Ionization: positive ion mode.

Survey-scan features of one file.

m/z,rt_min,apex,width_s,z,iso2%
549.518,2.67,5.3e3,2,-,-
549.291,2.67,5.1e3,2,3,-
987.709,2.67,5.1e3,2,-,-
706.653,2.67,2.3e4,2,-,-
823.260,2.67,1.8e4,2,1,-
988.316,2.67,1.6e4,2,-,-
699.104,2.67,1.6e4,2,2,-
888.782,2.67,1.5e4,2,3,-
987.910,2.67,1.4e4,2,-,-
676.579,2.67,1.4e4,2,2,-
676.326,2.67,1.1e4,2,2,-
711.503,2.67,1.0e4,3,-,-
711.798,2.67,7.4e3,2,-,-
995.694,2.67,6.6e3,2,-,-
541.466,2.67,6.5e3,2,-,-
995.898,2.67,6.4e3,2,-,-
728.043,2.67,6.2e3,3,3,-
711.939,2.67,4.7e3,2,-,-
218.971,2.67,4.6e3,2,-,-
699.353,2.68,2.3e4,2,-,-
687.319,2.68,2.0e4,2,2,-
728.210,2.68,6.9e3,2,-,-
624.324,2.68,5.4e3,3,-,-
471.531,2.68,5.0e3,1,-,-
469.009,2.68,1.3e4,2,-,-
215.125,2.68,8.2e3,2,-,-
699.851,2.68,6.8e3,2,-,-
556.270,2.68,6.6e3,2,3,-
624.672,2.68,5.7e3,1,3,-
577.347,2.68,5.5e3,2,-,-
616.298,2.68,5.0e3,2,-,-
417.451,2.69,1.2e4,2,2,-
468.756,2.69,1.2e4,2,2,-
450.248,2.69,1.1e4,3,2,-
605.310,2.69,1.1e4,3,2,-
814.914,2.69,7.3e3,2,2,-
627.290,2.69,5.6e3,2,-,-
600.330,2.69,5.2e3,2,3,-
409.722,2.69,4.5e3,1,-,-
617.360,2.69,2.9e4,2,-,-
450.501,2.69,1.1e4,3,-,-
417.705,2.69,9.1e3,2,-,-
904.823,2.69,7.3e3,3,-,-
837.794,2.69,5.3e3,2,-,-
377.146,2.69,4.5e3,2,-,-
793.189,2.70,2.5e4,2,-,-
830.201,2.70,2.4e4,2,-,-
830.602,2.70,2.1e4,2,-,-
792.983,2.70,1.8e4,2,1,-
541.283,2.70,1.7e4,2,2,-
829.996,2.70,1.6e4,2,1,-
793.582,2.70,1.3e4,3,-,-
147.091,2.70,1.3e4,4,-,-
787.115,2.70,1.2e4,3,2,-
991.228,2.70,1.1e4,2,-,-
792.785,2.70,8.4e3,2,-,-
990.971,2.70,8.2e3,2,2,-
904.629,2.70,7.2e3,3,-,-
335.618,2.70,6.9e3,2,-,-
905.019,2.70,6.7e3,2,-,-
800.570,2.70,5.5e3,2,-,-
290.941,2.70,5.2e3,3,-,-
407.186,2.70,5.1e3,2,-,-
800.978,2.70,4.7e3,2,-,-
904.427,2.70,4.5e3,2,-,-
957.951,2.70,2.8e4,2,1,-
766.964,2.70,2.7e4,2,-,-
957.700,2.70,2.5e4,2,2,-
830.398,2.70,2.3e4,2,-,-
787.372,2.70,2.3e4,2,2,-
793.386,2.70,2.1e4,2,-,-
638.970,2.70,1.6e4,2,-,-
774.151,2.70,1.4e4,2,-,-
763.365,2.70,1.3e4,2,-,-
958.449,2.70,1.3e4,2,-,-
638.803,2.70,1.3e4,2,3,-
763.569,2.70,1.2e4,2,-,-
773.950,2.70,1.2e4,2,-,-
688.336,2.70,1.2e4,2,-,-
630.302,2.70,1.1e4,2,-,-
763.161,2.70,1.1e4,3,-,-
915.441,2.70,1.1e4,2,-,-
774.352,2.70,1.1e4,2,-,-
954.194,2.70,9.1e3,3,-,-
688.137,2.70,9.1e3,2,-,-
688.538,2.70,9.0e3,2,-,-
915.195,2.70,8.8e3,2,-,-
873.430,2.70,8.5e3,2,-,-
873.177,2.70,8.5e3,2,2,-
629.898,2.70,8.0e3,2,-,-
630.498,2.70,7.8e3,2,-,-
770.951,2.70,7.3e3,2,-,-
963.684,2.70,7.2e3,2,-,-
774.554,2.70,7.1e3,2,-,-
963.437,2.70,6.8e3,2,-,-
859.917,2.70,6.3e3,2,-,-
796.859,2.70,5.9e3,2,-,-
688.740,2.70,5.9e3,2,-,-
789.782,2.70,5.8e3,3,-,-
837.985,2.70,5.4e3,2,-,-
773.747,2.70,5.4e3,2,-,-
914.947,2.70,5.3e3,2,-,-
763.972,2.70,5.2e3,2,-,-
783.373,2.70,4.9e3,2,2,-
446.230,2.70,4.9e3,2,-,-
774.752,2.70,4.7e3,2,-,-
789.586,2.70,4.7e3,3,-,-
506.957,2.70,4.6e3,2,-,-
953.458,2.70,4.6e3,2,-,-
645.294,2.70,4.5e3,2,-,-
771.356,2.70,4.4e3,2,-,-
766.162,2.71,2.7e4,2,1,-
953.958,2.71,1.2e4,2,2,-
830.802,2.71,1.1e4,3,-,-
954.210,2.71,1.0e4,2,-,-
763.771,2.71,8.7e3,3,-,-
967.182,2.71,7.8e3,2,-,-
793.781,2.71,7.0e3,3,-,-
755.562,2.71,5.6e3,2,-,-
770.760,2.71,5.5e3,2,-,-
915.949,2.71,5.5e3,2,-,-
330.201,2.71,5.4e3,2,-,-
789.981,2.71,4.8e3,2,-,-
801.172,2.71,4.4e3,2,-,-
493.785,2.71,5.1e3,2,-,-
755.162,2.71,5.0e3,2,-,-
755.767,2.71,4.9e3,3,-,-
640.325,2.72,1.6e4,3,2,-
511.759,2.72,1.1e4,2,-,-
511.509,2.72,1.0e4,2,2,-
486.588,2.72,8.9e3,2,-,-
662.306,2.72,8.6e3,2,2,-
651.314,2.72,6.7e3,3,-,-
573.306,2.72,6.1e3,2,2,-
486.416,2.72,5.8e3,2,-,-
583.901,2.72,5.8e3,2,-,-
681.673,2.72,6.3e3,2,3,-
622.801,2.73,1.1e4,2,2,-
517.259,2.73,6.4e3,3,2,-
736.163,2.73,6.1e3,2,-,-
218.974,2.73,4.9e3,25,-,-
491.935,2.73,1.3e4,3,3,-
328.192,2.73,8.1e3,2,-,-
394.877,2.73,6.9e3,2,3,-
232.927,2.73,6.9e3,8,-,-
737.391,2.73,5.7e3,3,2,-
332.215,2.73,5.0e3,2,-,-
421.755,2.73,4.4e3,3,-,-
413.885,2.74,2.3e4,2,3,-
478.485,2.74,8.9e3,2,-,-
620.319,2.74,8.7e3,2,2,-
126.990,2.74,4.6e3,4,-,-
478.237,2.74,9.3e3,2,-,-
506.271,2.74,8.3e3,4,2,-
426.532,2.74,5.7e3,2,-,-
538.533,2.75,3.4e4,2,2,-
371.136,2.75,1.7e4,2,2,-
539.281,2.75,1.2e4,2,-,-
431.228,2.75,1.2e4,2,-,-
272.933,2.75,9.1e3,10,-,-
431.430,2.75,8.1e3,2,-,-
118.121,2.75,6.4e3,4,-,-
506.523,2.75,6.0e3,2,-,-
718.379,2.75,5.6e3,2,-,-
365.186,2.75,5.5e3,2,-,-
453.204,2.75,5.2e3,3,-,-
703.317,2.75,4.9e3,2,-,-
455.978,2.75,4.6e3,2,-,-
415.253,2.75,1.9e4,2,-,-
300.197,2.75,1.6e4,2,2,-
431.029,2.75,1.1e4,2,-,-
360.235,2.75,7.7e3,3,-,-
717.698,2.75,7.1e3,2,3,-
524.201,2.75,5.4e3,2,2,-
576.800,2.75,5.4e3,3,2,-
147.037,2.75,4.5e3,3,-,-
342.205,2.76,2.0e4,2,-,-
263.138,2.76,2.0e4,3,-,-
788.887,2.76,1.8e4,2,2,-
343.540,2.76,1.1e4,2,3,-
384.874,2.76,8.8e3,2,3,-
538.912,2.76,8.5e3,2,-,-
526.263,2.76,7.5e3,2,3,-
273.951,2.76,6.6e3,7,-,-
514.804,2.76,5.1e3,2,2,-
343.128,2.76,9.8e3,2,-,-
257.975,2.76,5.8e3,73,-,-
456.481,2.76,5.7e3,3,-,-
233.165,2.77,2.8e4,2,-,-
793.437,2.77,9.5e3,3,1,-
456.488,2.77,8.5e3,3,-,-
456.232,2.77,7.5e3,3,-,-
425.714,2.77,6.2e3,2,2,-
615.562,2.77,5.0e3,2,-,-
593.326,2.77,4.7e3,2,-,-
233.162,2.78,2.9e4,3,-,-
248.223,2.78,1.9e4,2,-,-
416.201,2.78,1.4e4,2,2,-
793.444,2.78,9.6e3,2,1,-
583.309,2.78,8.8e3,3,3,-
